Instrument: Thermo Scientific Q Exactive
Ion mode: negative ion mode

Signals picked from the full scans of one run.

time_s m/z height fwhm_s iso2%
539 322.061 3.5e5 20 -
539 171.139 2.7e5 268 -
539 194.906 2.0e5 64 -
539 72.009 1.4e5 16 -
539 340.033 1.3e5 17 -
539 262.048 9.2e4 20 -
539 225.795 7.4e4 10 -
539 330.918 7.4e4 13 -
539 88.998 6.8e4 18 -
539 320.997 6.8e4 14 -
539 122.024 6.3e4 97 -
539 284.096 6.1e4 11 -
539 433.135 6.1e4 14 -
539 258.920 6.0e4 10 -
539 532.175 5.7e4 8 -
539 367.106 5.6e4 13 -
539 130.051 5.0e4 21 -
539 298.016 5.0e4 24 -
539 157.050 3.8e4 35 -
539 357.174 3.7e4 8 -
539 376.958 3.6e4 13 -
541 119.050 3.7e5 8 -
541 200.048 3.1e5 11 32
541 204.064 2.9e5 20 -
541 118.066 2.5e5 17 -
541 302.106 2.1e5 14 -
541 148.040 1.7e5 99 -
541 158.939 1.1e5 24 -
541 445.091 7.9e4 13 -
541 115.920 7.2e4 14 -
541 99.926 7.1e4 38 -
541 409.091 6.7e4 10 -
541 235.181 6.6e4 24 -
541 391.125 5.8e4 14 -
541 342.029 4.7e4 16 -
541 220.146 3.9e4 13 -
541 187.097 3.8e4 18 -
542 249.049 2.0e5 15 -
542 164.048 1.5e5 10 -
542 236.105 1.2e5 18 -
542 164.041 1.1e5 15 -
542 157.087 1.1e5 271 -
542 146.988 1.1e5 14 -
542 221.154 1.1e5 18 -
542 262.022 8.6e4 17 -
542 385.108 8.3e4 17 -
542 427.118 8.3e4 20 -
542 123.858 7.1e4 20 -
542 256.006 6.8e4 25 -
542 189.042 6.6e4 79 -
542 538.192 5.6e4 10 -
542 403.074 4.9e4 11 -
542 327.181 4.9e4 20 -
542 261.059 4.2e4 13 -
543 106.041 2.6e5 31 -
543 218.006 1.7e5 39 -
543 201.124 1.5e5 10 -
543 356.171 1.3e5 18 -
543 306.083 1.2e5 25 -
543 227.201 9.9e4 111 -
543 280.050 9.0e4 27 -
543 328.078 5.7e4 20 -
543 187.107 4.6e4 21 -
543 241.217 4.3e4 113 -
543 273.972 4.3e4 18 -
543 304.033 3.9e4 14 -
543 180.066 3.8e4 61 -
545 204.099 1.2e5 11 -
545 332.011 7.2e4 10 -
545 411.141 6.2e4 17 -
545 240.075 6.0e4 14 -
545 235.061 4.7e4 20 -
545 78.919 3.9e4 11 -
545 171.066 3.9e4 99 -
545 378.214 3.8e4 6 -
545 99.046 3.7e4 29 -
545 309.170 3.6e4 21 -
546 286.067 9.7e4 16 -
546 140.964 7.5e4 17 -
546 216.087 5.3e4 11 -
546 209.154 4.2e4 16 -
548 189.070 3.0e5 10 -
548 112.985 1.4e5 111 -
548 207.077 6.9e4 17 -
548 216.051 6.4e4 9 -
548 190.051 5.1e4 20 -
548 229.009 4.7e4 106 -
549 88.040 1.9e5 4 -
549 238.039 7.2e4 27 -
549 226.801 4.6e4 17 -
550 123.945 4.8e4 13 -
552 334.020 8.8e4 10 -
552 405.164 6.8e4 10 -
552 361.039 4.8e4 11 -
552 219.006 3.9e4 9 -
553 303.081 4.2e5 10 -
553 276.062 4.0e5 13 -
553 219.100 2.8e5 20 -
553 220.110 2.7e5 20 -
553 318.028 1.8e5 11 -
